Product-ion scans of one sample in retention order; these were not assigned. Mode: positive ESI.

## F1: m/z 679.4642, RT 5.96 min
m/z 97.9981:106; 127.0535:127; 129.8719:137; 142.9549:110; 185.1721:127; 222.1534:113; 235.1612:118; 301.1808:120; 313.0276:115; 343.1121:135; 350.8806:118; 354.8274:120; 367.1353:108; 441.0540:115; 457.8171:125; 484.1820:130; 485.1579:108; 550.9832:127; 581.0059:139; 585.9467:125; 589.1123:110; 679.4573:999

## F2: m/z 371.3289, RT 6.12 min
m/z 45.0191:129; 111.0860:103; 121.1068:131; 125.0629:116; 129.0758:84; 137.1334:94; 152.9560:122; 164.9327:119; 184.8801:93; 197.0863:79; 209.1535:96; 212.2118:86; 213.1104:83; 236.1714:79; 267.7397:104; 268.2634:999; 268.3114:86; 269.2671:417; 271.2084:93; 283.1614:81; 290.1346:111; 330.1654:89

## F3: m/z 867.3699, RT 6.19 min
m/z 119.0896:46; 136.0831:62; 170.1320:49; 201.0827:47; 328.3435:66; 351.1782:53; 381.2618:48; 443.2187:45; 451.3070:47; 453.1678:999; 453.2374:113; 454.1722:356; 455.1734:134; 456.7668:46; 602.0985:55; 609.0201:45; 632.1348:75; 636.8364:47; 671.0235:46; 671.1213:47; 679.0648:51; 776.0265:49

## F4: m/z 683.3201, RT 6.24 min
m/z 130.0555:145; 166.9197:147; 215.0912:134; 219.1390:114; 249.1885:150; 265.1474:123; 282.9977:158; 306.8861:141; 318.9074:150; 358.2659:117; 401.0756:119; 405.9430:108; 425.2432:161; 437.1907:999; 438.1998:420; 439.2003:132; 465.3553:136; 472.1207:130; 478.7695:117; 492.0172:110; 650.2967:136; 683.3181:559

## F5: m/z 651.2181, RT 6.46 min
m/z 110.1079:123; 149.1017:136; 222.9101:128; 241.1188:106; 247.0909:165; 294.9425:110; 321.1517:136; 337.1046:999; 337.2268:128; 338.1122:363; 351.2371:178; 396.0758:110; 400.2445:139; 415.1022:112; 439.2034:152; 481.1960:154; 549.0545:123; 553.0722:114; 555.1264:110; 581.2948:117; 609.2380:121; 649.4153:317

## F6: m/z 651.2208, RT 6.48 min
m/z 198.0253:49; 199.0195:59; 234.8904:55; 281.8453:54; 283.1216:55; 296.8742:61; 312.1494:53; 334.1981:49; 336.8561:56; 337.0623:72; 337.1052:999; 337.1663:55; 337.6556:57; 338.1094:266; 339.1042:113; 356.9917:52; 436.9079:75; 438.1788:56; 484.0909:63; 524.7906:51; 631.1670:52; 649.4022:131

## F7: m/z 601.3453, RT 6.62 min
m/z 123.0813:91; 162.1543:120; 193.0829:118; 223.1383:78; 235.1156:77; 248.2917:85; 273.0578:86; 273.1794:83; 295.1946:90; 317.1448:88; 322.7490:99; 323.1597:999; 323.2087:110; 324.1633:219; 325.1317:82; 337.1623:102; 344.1956:78; 350.1253:107; 361.1960:211; 372.2109:102; 389.2332:85; 397.2231:82

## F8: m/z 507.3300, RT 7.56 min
m/z 97.0717:102; 98.0357:92; 127.0359:77; 142.9552:92; 164.9286:88; 217.1546:70; 220.9556:77; 225.0669:93; 230.2434:84; 260.1127:72; 264.2034:96; 265.1005:72; 279.1688:96; 281.1852:111; 302.1516:75; 303.1233:72; 363.2651:95; 381.1891:77; 389.0377:90; 406.2399:99; 411.1990:73; 507.3302:999

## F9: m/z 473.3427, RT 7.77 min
m/z 83.0936:115; 130.0895:101; 142.9407:95; 164.9531:97; 189.0440:93; 193.0539:99; 195.0990:131; 196.0914:115; 205.0988:89; 236.1501:113; 279.1884:107; 284.1290:111; 291.2361:101; 306.8755:119; 307.1159:105; 321.2457:95; 337.1953:89; 345.1405:117; 345.2476:97; 415.2068:146; 427.2622:99; 473.3428:999

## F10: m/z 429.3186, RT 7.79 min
m/z 109.1047:42; 111.9718:63; 200.1174:41; 227.0241:40; 239.0179:42; 251.0432:45; 266.0253:48; 286.1935:43; 293.1729:40; 308.1444:42; 316.1728:40; 325.3288:40; 328.0752:53; 343.2105:40; 347.2932:43; 355.2734:48; 363.1662:54; 374.2272:43; 383.0811:42; 391.3382:46; 425.5178:48; 429.3172:999

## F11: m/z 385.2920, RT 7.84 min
m/z 97.0323:49; 107.0896:66; 145.0994:61; 164.9197:78; 187.0186:43; 210.9885:74; 226.1800:49; 241.8749:58; 244.1494:70; 245.2252:48; 272.2075:51; 278.2522:57; 283.1277:50; 294.0070:53; 324.3218:144; 325.2425:48; 330.2049:77; 339.2787:62; 343.2114:62; 362.2003:47; 374.1036:52; 385.2912:999

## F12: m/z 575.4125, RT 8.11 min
m/z 93.0717:125; 110.1119:146; 124.1045:183; 142.9550:190; 150.0934:195; 164.9225:156; 233.0872:132; 247.1999:151; 248.2104:139; 251.1125:139; 273.2223:135; 276.1378:137; 305.0988:156; 321.2457:127; 323.1385:178; 329.2993:173; 349.2371:243; 357.2507:127; 363.2849:135; 516.4178:139; 527.3938:156; 575.4081:999

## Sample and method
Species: Mus musculus
Instrument: maXis
Sample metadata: blank injection
Sample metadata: material: duodenum tissue; extract: methanol-water (7:3); method: C18 reverse phase, ESI positive, maXis impact HD
Data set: GF vs. SPF Mouse Duodenum
